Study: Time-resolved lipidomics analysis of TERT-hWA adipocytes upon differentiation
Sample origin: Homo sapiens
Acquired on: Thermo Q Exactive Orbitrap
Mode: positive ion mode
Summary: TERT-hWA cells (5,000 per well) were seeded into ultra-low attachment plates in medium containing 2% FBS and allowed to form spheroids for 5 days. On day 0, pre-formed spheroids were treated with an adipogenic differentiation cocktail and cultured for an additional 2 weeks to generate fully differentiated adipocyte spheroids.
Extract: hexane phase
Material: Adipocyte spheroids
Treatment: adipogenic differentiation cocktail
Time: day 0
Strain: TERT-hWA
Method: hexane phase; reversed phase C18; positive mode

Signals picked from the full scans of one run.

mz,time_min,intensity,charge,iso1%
280.249,2.47,2.0e4,-,-
294.170,2.47,2.0e4,-,-
267.232,2.47,1.9e4,-,-
350.254,2.47,1.8e4,-,-
420.825,2.47,1.8e4,-,-
290.233,2.47,1.7e4,-,-
305.269,2.51,1.0e5,-,-
385.293,2.51,5.3e4,-,-
307.190,2.51,5.0e4,-,-
441.321,2.51,3.2e4,-,-
293.248,2.51,3.1e4,-,-
410.348,2.51,2.7e4,-,-
481.357,2.51,2.3e4,-,-
820.600,2.51,2.3e4,-,-
350.306,2.51,2.1e4,-,-
410.781,2.51,1.6e4,-,-
397.295,2.56,1.5e5,1,25
540.412,2.56,1.4e5,-,-
419.277,2.56,8.2e4,-,-
309.204,2.56,7.5e4,-,-
368.316,2.56,3.9e4,-,-
271.154,2.56,2.3e4,-,-
308.207,2.56,2.3e4,-,-
308.222,2.60,1.4e5,-,-
341.267,2.60,7.1e4,-,-
305.211,2.60,6.1e4,-,-
265.180,2.60,6.0e4,-,-
311.222,2.60,5.7e4,-,-
291.232,2.60,4.0e4,-,-
348.275,2.60,2.6e4,-,-
290.135,2.60,2.4e4,-,-
490.758,2.60,2.1e4,-,-
360.209,2.60,1.9e4,-,-
422.809,2.60,1.9e4,-,-
271.170,2.60,1.6e4,-,-
496.385,2.65,1.9e5,-,-
375.251,2.65,9.8e4,-,-
732.548,2.65,6.6e4,-,-
353.268,2.65,4.8e4,-,-
306.264,2.65,3.9e4,-,-
476.769,2.65,2.3e4,-,-
273.139,2.65,2.3e4,-,-
457.278,2.65,2.2e4,-,-
267.121,2.65,1.9e4,-,-
550.844,2.65,1.9e4,-,-
313.162,2.65,1.7e4,-,-
354.301,2.69,2.0e5,1,26
331.224,2.69,1.8e5,1,21
688.521,2.69,1.1e5,1,38
330.301,2.69,6.5e4,-,-
376.234,2.69,2.8e4,-,-
560.417,2.69,2.7e4,-,-
335.279,2.69,1.7e4,-,-
326.269,2.74,1.9e5,1,19
312.363,2.74,1.8e5,1,25
288.922,2.74,1.1e5,-,-
702.537,2.74,5.2e4,-,-
516.390,2.74,5.1e4,-,-
285.243,2.74,4.1e4,-,-
310.851,2.74,2.9e4,-,-
644.495,2.78,1.5e5,-,-
342.301,2.78,5.0e4,-,-
352.248,2.78,3.9e4,-,-
362.866,2.78,3.8e4,-,-
311.295,2.78,3.3e4,-,-
408.260,2.78,2.1e4,-,-
324.275,2.78,1.8e4,-,-
544.757,2.78,1.7e4,-,-
658.511,2.83,8.5e4,1,34
472.364,2.83,5.6e4,-,-
295.227,2.83,5.3e4,-,-
430.841,2.83,5.0e4,-,-
340.285,2.83,3.2e4,-,-
346.296,2.83,2.6e4,-,-
474.772,2.83,2.5e4,-,-
336.238,2.83,2.3e4,-,-
283.191,2.87,3.6e4,-,-
432.799,2.87,3.2e4,-,-
451.326,2.87,3.0e4,-,-
442.317,2.87,2.4e4,-,-
446.827,2.87,2.4e4,-,-
418.353,2.87,2.4e4,-,-
309.242,2.87,2.0e4,-,-
556.785,2.87,1.8e4,-,-
292.212,2.87,1.7e4,-,-
428.338,2.91,5.3e4,-,-
271.033,2.91,5.0e4,-,-
436.364,2.91,4.7e4,-,-
615.488,2.91,4.5e4,-,-
438.344,2.91,4.1e4,-,-
378.301,2.91,3.4e4,-,-
392.265,2.91,2.1e4,-,-
388.271,2.96,1.3e5,-,-
412.343,2.96,7.1e4,-,-
384.311,2.96,6.1e4,-,-
474.359,2.96,3.9e4,-,-
287.155,2.96,2.1e4,-,-
253.143,2.96,1.9e4,-,-
648.469,3.00,7.7e4,-,-
398.291,3.00,3.6e4,-,-
360.239,3.00,2.6e4,-,-
446.327,3.00,2.5e4,-,-
271.116,3.00,1.9e4,-,-
392.337,3.05,8.2e4,-,-
571.461,3.05,7.4e4,-,-
510.401,3.05,5.8e4,-,-
544.386,3.05,5.6e4,-,-
298.347,3.05,4.0e4,-,-
604.443,3.09,1.8e5,1,35
386.291,3.09,1.0e5,-,-
375.845,3.09,2.4e4,-,-
629.370,3.09,2.3e4,-,-
251.128,3.09,2.2e4,-,-
306.243,3.13,1.6e5,-,-
323.222,3.13,9.6e4,-,-
485.113,3.13,4.4e4,-,-
366.264,3.13,3.0e4,-,-
321.206,3.13,2.9e4,-,-
407.334,3.13,2.7e4,-,-
406.245,3.13,2.1e4,-,-
365.816,3.13,1.7e4,-,-
466.375,3.18,8.0e4,-,-
500.359,3.18,6.9e4,-,-
400.168,3.18,2.0e4,-,-
544.757,3.18,1.9e4,-,-
463.131,3.23,1.5e5,1,33
363.311,3.23,1.3e5,-,-
370.271,3.23,3.3e4,-,-
295.957,3.23,2.4e4,-,-
297.083,3.23,2.3e4,-,-
276.181,3.23,1.9e4,-,-
289.253,3.27,1.1e5,-,-
320.280,3.27,1.1e5,-,-
348.311,3.27,1.0e5,-,-
336.290,3.27,8.9e4,-,-
313.214,3.27,7.6e4,-,-
530.369,3.27,6.2e4,-,-
273.221,3.27,5.3e4,-,-
255.211,3.27,2.8e4,-,-
746.563,3.27,2.4e4,-,-
374.254,3.27,2.0e4,-,-
456.333,3.31,9.4e4,-,-
422.348,3.31,9.2e4,-,-
358.296,3.31,7.1e4,-,-
313.237,3.31,6.3e4,-,-
415.187,3.31,6.3e4,-,-
276.879,3.31,3.7e4,-,-
538.800,3.31,3.3e4,-,-
298.237,3.31,3.0e4,-,-
290.135,3.31,2.1e4,-,-
253.180,3.36,1.2e5,-,-
335.335,3.36,8.9e4,-,-
365.346,3.36,8.2e4,-,-
422.290,3.36,6.2e4,-,-
290.277,3.36,5.4e4,-,-
432.369,3.36,4.8e4,-,-
341.267,3.36,4.3e4,-,-
409.293,3.36,3.3e4,-,-
542.760,3.36,2.5e4,-,-
462.147,3.36,2.0e4,-,-
352.321,3.40,3.2e4,-,-
378.335,3.40,2.6e4,-,-
401.411,3.40,2.6e4,-,-
390.286,3.45,1.5e5,-,-
356.316,3.45,5.0e4,-,-
427.246,3.45,3.6e4,-,-
330.228,3.45,2.4e4,-,-
554.786,3.45,2.2e4,-,-
293.211,3.45,2.0e4,-,-
368.810,3.45,1.9e4,-,-
311.256,3.49,1.7e5,1,15
418.317,3.49,1.4e5,1,26
448.364,3.49,1.4e5,-,-
412.306,3.49,8.9e4,-,-
390.301,3.49,8.6e4,-,-
371.316,3.49,2.0e4,-,-
378.300,3.49,1.8e4,-,-
378.322,3.54,1.1e5,-,-
452.338,3.54,1.1e5,-,-
371.102,3.54,5.0e4,-,-
437.876,3.54,4.1e4,-,-
329.361,3.54,3.9e4,-,-
466.411,3.54,3.9e4,-,-
406.353,3.54,3.3e4,-,-
585.477,3.54,3.1e4,-,-
342.337,3.54,2.6e4,-,-
294.192,3.54,2.5e4,-,-
432.838,3.54,2.0e4,-,-
284.222,3.54,2.0e4,-,-
469.257,3.58,6.9e4,-,-
446.348,3.58,6.2e4,-,-
418.810,3.58,4.1e4,-,-
269.075,3.58,3.9e4,-,-
486.798,3.58,3.2e4,-,-
328.285,3.58,2.6e4,-,-
674.776,3.58,2.2e4,-,-
327.142,3.58,2.1e4,-,-
424.307,3.58,2.1e4,-,-
372.311,3.58,2.1e4,-,-
682.364,3.63,1.2e5,1,35
654.333,3.63,1.0e5,-,-
384.208,3.63,2.7e4,-,-
385.154,3.63,2.5e4,-,-
285.335,3.63,2.4e4,-,-
309.204,3.63,2.3e4,-,-
564.815,3.63,2.3e4,-,-
316.176,3.63,1.8e4,-,-
378.358,3.67,1.6e5,-,-
333.300,3.67,1.2e5,1,23
411.172,3.67,5.8e4,-,-
539.320,3.67,4.3e4,-,-
402.358,3.67,4.0e4,-,-
416.374,3.67,3.7e4,-,-
279.232,3.67,3.6e4,-,-
389.269,3.67,3.4e4,-,-
352.233,3.67,2.7e4,-,-
261.222,3.67,2.7e4,-,-
698.792,3.67,2.7e4,-,-
427.847,3.67,2.5e4,-,-
684.805,3.67,2.3e4,-,-
394.259,3.67,2.1e4,-,-
375.196,3.72,2.0e5,-,-
456.230,3.72,1.2e5,1,26
420.254,3.72,9.7e4,-,-
456.369,3.72,9.5e4,-,-
380.280,3.72,7.8e4,-,-
368.280,3.72,7.0e4,-,-
484.801,3.72,4.4e4,-,-
369.888,3.72,3.6e4,-,-
402.301,3.72,3.6e4,-,-
357.204,3.72,2.5e4,-,-
355.281,3.72,2.4e4,-,-
268.155,3.72,2.2e4,-,-
422.385,3.76,1.1e5,-,-
496.827,3.76,2.7e4,-,-
550.845,3.76,2.2e4,-,-
414.270,3.76,2.0e4,-,-
362.327,3.81,3.1e4,-,-
364.234,3.81,3.1e4,-,-
344.316,3.81,2.9e4,-,-
583.209,3.81,2.5e4,-,-
672.779,3.81,2.4e4,-,-
311.147,3.81,2.4e4,-,-
267.121,3.81,2.3e4,-,-
430.409,3.81,2.2e4,-,-
264.929,3.81,2.1e4,-,-
716.553,3.85,5.3e4,-,-
640.835,3.85,3.5e4,-,-
630.806,3.85,3.4e4,-,-
576.845,3.85,3.1e4,-,-
375.067,3.85,2.8e4,-,-
335.256,3.85,2.8e4,-,-
310.223,3.85,2.7e4,-,-
750.794,3.85,2.6e4,-,-
453.341,3.85,2.6e4,-,-
388.255,3.85,2.4e4,-,-
317.886,3.85,2.2e4,-,-
292.212,3.85,2.2e4,-,-
672.526,3.94,1.0e5,-,-
377.327,3.94,7.4e4,-,-
508.858,3.94,6.0e4,-,-
424.898,3.94,5.9e4,-,-
356.353,3.94,5.4e4,-,-
688.764,3.94,3.9e4,-,-
380.199,3.94,3.5e4,-,-
327.382,3.94,3.2e4,-,-
284.207,3.94,2.7e4,-,-
475.376,3.98,1.8e5,-,-
387.274,3.98,1.2e5,-,-
351.330,3.98,1.2e5,-,-
579.428,3.98,9.5e4,-,-
450.322,3.98,9.5e4,-,-
412.343,3.98,8.0e4,-,-
601.440,3.98,7.8e4,-,-
385.351,3.98,7.2e4,-,-
299.258,3.98,6.1e4,-,-
332.840,3.98,6.1e4,-,-
370.129,3.98,5.6e4,-,-
307.857,3.98,5.0e4,-,-
270.279,4.03,2.0e5,-,-
328.358,4.03,1.6e5,-,-
284.331,4.03,1.4e5,-,-
628.500,4.03,1.3e5,-,-
432.284,4.03,1.0e5,-,-
356.910,4.03,8.7e4,-,-
274.217,4.03,8.6e4,-,-
491.374,4.03,8.0e4,-,-
332.207,4.03,7.2e4,-,-
259.206,4.03,7.2e4,-,-
423.387,4.03,3.9e4,-,-
313.163,4.03,3.6e4,-,-
356.389,4.03,3.6e4,-,-
260.150,4.03,3.3e4,-,-
290.867,4.07,1.7e5,-,-
468.348,4.07,1.5e5,-,-
362.853,4.07,6.4e4,-,-
256.264,4.12,1.4e5,-,-
369.384,4.12,5.6e4,-,-
379.361,4.12,4.6e4,-,-
349.237,4.12,3.7e4,-,-
303.232,4.12,3.6e4,-,-
337.314,4.12,3.0e4,-,-
440.870,4.16,7.2e4,-,-
374.839,4.16,3.7e4,-,-
492.885,4.16,3.6e4,-,-
422.348,4.16,3.4e4,-,-
659.513,4.16,3.0e4,-,-
432.799,4.16,3.0e4,-,-
388.255,4.16,2.9e4,-,-
276.217,4.16,2.9e4,-,-
398.270,4.21,1.4e5,-,-
454.332,4.21,1.1e5,-,-
372.882,4.21,9.2e4,-,-
416.813,4.21,7.0e4,-,-
441.319,4.21,4.3e4,-,-
414.868,4.21,3.3e4,-,-
342.337,4.21,2.9e4,-,-
362.866,4.21,2.8e4,-,-
340.212,4.21,2.7e4,-,-
266.197,4.21,2.5e4,-,-
629.504,4.21,2.5e4,-,-
304.895,4.25,1.2e5,-,-
576.845,4.25,3.4e4,-,-
385.154,4.25,2.6e4,-,-
457.277,4.25,2.5e4,-,-
392.265,4.25,2.3e4,-,-
313.274,4.30,1.0e5,-,-
275.237,4.30,3.3e4,-,-
480.158,4.30,3.0e4,-,-
294.192,4.30,2.3e4,-,-
371.101,4.34,8.1e4,-,-
380.280,4.34,4.8e4,-,-
372.347,4.34,3.6e4,-,-
378.335,4.34,3.2e4,-,-
688.763,4.34,2.6e4,-,-
330.300,4.39,1.4e5,-,-
335.256,4.39,9.8e4,-,-
295.263,4.39,4.8e4,-,-
352.233,4.39,3.6e4,-,-
344.316,4.39,3.3e4,-,-
554.786,4.39,2.9e4,-,-
262.253,4.43,2.6e4,-,-
318.243,4.43,2.2e4,-,-
330.228,4.43,2.1e4,-,-
486.359,4.48,9.0e4,-,-
498.278,4.48,2.6e4,-,-
285.064,4.48,2.5e4,-,-
288.232,4.52,1.7e5,-,-
308.295,4.52,6.5e4,-,-
535.401,4.52,5.8e4,2,67
391.342,4.52,5.8e4,-,-
557.414,4.52,5.1e4,2,76
446.888,4.52,2.5e4,-,-
459.266,4.57,2.0e5,-,-
476.293,4.57,1.8e5,-,-
400.285,4.57,1.3e5,-,-
282.279,4.57,7.3e4,-,-
622.773,4.57,2.7e4,-,-
325.272,4.61,6.8e4,-,-
430.841,4.61,5.1e4,-,-
304.293,4.61,3.9e4,-,-
302.233,4.61,3.2e4,-,-
330.264,4.61,2.7e4,-,-
278.269,4.61,2.5e4,-,-
391.108,4.61,2.3e4,-,-
392.374,4.65,1.8e5,1,20
347.316,4.65,1.1e5,-,-
513.388,4.65,5.7e4,2,62
304.176,4.65,3.2e4,-,-
329.158,4.65,3.0e4,-,-
370.368,4.65,2.6e4,-,-
394.294,4.70,5.5e4,-,-
491.876,4.70,3.6e4,-,-
313.162,4.70,3.1e4,-,-
385.235,4.74,9.0e4,-,-
494.173,4.74,8.6e4,-,-
469.362,4.74,4.5e4,-,-
386.327,4.74,3.7e4,-,-
674.775,4.74,2.6e4,-,-
408.311,4.79,1.9e5,1,24
384.348,4.79,1.5e5,-,-
429.406,4.79,1.4e5,1,38
336.238,4.79,3.8e4,-,-
272.945,4.79,2.8e4,-,-
524.452,4.79,2.7e4,-,-
513.358,4.83,1.7e5,-,-
558.416,4.83,1.4e5,-,-
321.320,4.83,5.5e4,-,-
375.067,4.83,3.8e4,-,-
450.380,4.83,3.2e4,-,-
285.131,4.83,3.0e4,-,-
422.304,4.83,2.8e4,-,-
818.781,4.83,2.6e4,-,-
415.250,4.88,9.5e4,-,-
378.213,4.88,2.9e4,-,-
476.769,4.88,2.9e4,-,-
474.381,4.88,2.7e4,-,-
371.258,4.92,1.6e5,-,-
477.298,4.92,5.3e4,-,-
764.500,4.92,4.6e4,-,-
